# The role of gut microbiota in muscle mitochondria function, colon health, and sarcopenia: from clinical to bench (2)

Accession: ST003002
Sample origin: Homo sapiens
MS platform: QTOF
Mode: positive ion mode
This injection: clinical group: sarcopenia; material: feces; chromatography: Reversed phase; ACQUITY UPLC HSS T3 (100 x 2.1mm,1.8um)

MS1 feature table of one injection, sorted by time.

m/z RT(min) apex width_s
694.138 0.22 3.1e2 2
526.429 0.54 2.9e2 3
158.964 0.60 3.8e2 35
130.159 0.66 3.2e2 8
188.176 0.68 5.2e2 2
285.893 0.69 1.7e3 2
518.939 0.69 1.4e3 2
360.955 0.69 1.3e3 2
112.896 0.69 1.1e3 5
114.893 0.69 6.5e2 5
534.916 0.69 6.1e2 2
139.915 0.70 1.6e3 3
365.035 0.70 1.6e3 3
294.929 0.70 1.4e3 4
702.999 0.70 9.5e2 2
458.930 0.70 8.6e2 2
365.860 0.70 7.2e2 2
282.947 0.70 5.9e2 3
212.842 0.70 5.2e2 3
558.907 0.70 3.1e2 2
714.893 0.70 1.6e3 2
380.925 0.70 1.3e3 3
316.920 0.70 8.2e2 2
556.908 0.70 7.0e2 2
237.891 0.70 6.3e2 2
394.904 0.70 6.1e2 3
562.987 0.70 5.7e2 3
84.911 0.70 4.5e2 3
528.846 0.71 1.7e3 2
236.915 0.71 1.5e3 3
670.858 0.71 1.5e3 2
430.870 0.71 1.0e3 2
560.988 0.71 1.0e3 3
672.856 0.71 8.4e2 2
658.964 0.71 6.9e2 2
490.882 0.71 5.7e2 2
478.902 0.71 5.0e2 2
218.943 0.71 4.8e2 2
660.963 0.71 4.7e2 2
418.978 0.71 4.6e2 2
321.000 0.71 3.8e2 2
181.961 0.73 4.9e2 2
405.954 0.74 1.6e3 2
165.966 0.74 9.9e2 4
407.953 0.74 5.1e2 2
261.928 0.74 4.9e2 5
403.939 0.74 4.6e2 2
492.002 0.74 3.8e2 2
381.078 0.75 3.3e2 2
252.015 0.76 8.5e2 5
200.068 0.76 3.4e2 3
197.990 0.77 4.9e2 5
317.999 0.78 8.5e2 2
415.975 0.78 7.1e2 2
334.891 0.79 5.9e2 2
125.000 0.80 3.7e2 2
191.982 0.80 9.3e2 2
140.995 0.80 7.5e2 3
107.126 0.80 4.5e2 3
176.010 0.80 4.3e2 2
247.201 0.81 1.8e3 2
184.073 0.81 1.2e3 2
429.235 0.81 1.2e3 1
113.030 0.81 8.3e2 4
201.159 0.81 8.3e2 3
260.053 0.81 7.5e2 2
223.972 0.81 5.0e2 5
124.024 0.82 1.8e3 2
408.206 0.82 1.2e3 2
116.107 0.82 1.0e3 3
152.071 0.82 7.1e2 4
188.177 0.82 7.1e2 2
135.092 0.82 6.8e2 3
176.165 0.82 6.3e2 3
123.092 0.82 5.0e2 3
80.050 0.82 3.7e2 5
84.045 0.83 1.7e3 2
138.055 0.83 1.2e3 3
189.124 0.83 1.1e3 3
100.076 0.83 9.5e2 3
83.050 0.83 8.5e2 3
162.112 0.83 8.4e2 3
225.124 0.83 6.2e2 3
169.097 0.83 5.8e2 3
276.154 0.83 5.1e2 2
142.086 0.83 4.5e2 2
98.097 0.83 4.4e2 2
276.118 0.83 4.3e2 2
96.081 0.83 4.1e2 2
241.155 0.83 3.7e2 3
183.113 0.83 3.6e2 3
203.175 0.83 3.2e2 3
95.061 0.84 1.4e3 3
149.107 0.84 1.2e3 3
140.081 0.84 9.6e2 3
209.129 0.84 5.5e2 3
223.143 0.84 5.5e2 2
260.124 0.84 5.0e2 2
290.134 0.84 4.7e2 2
100.112 0.84 4.5e2 2
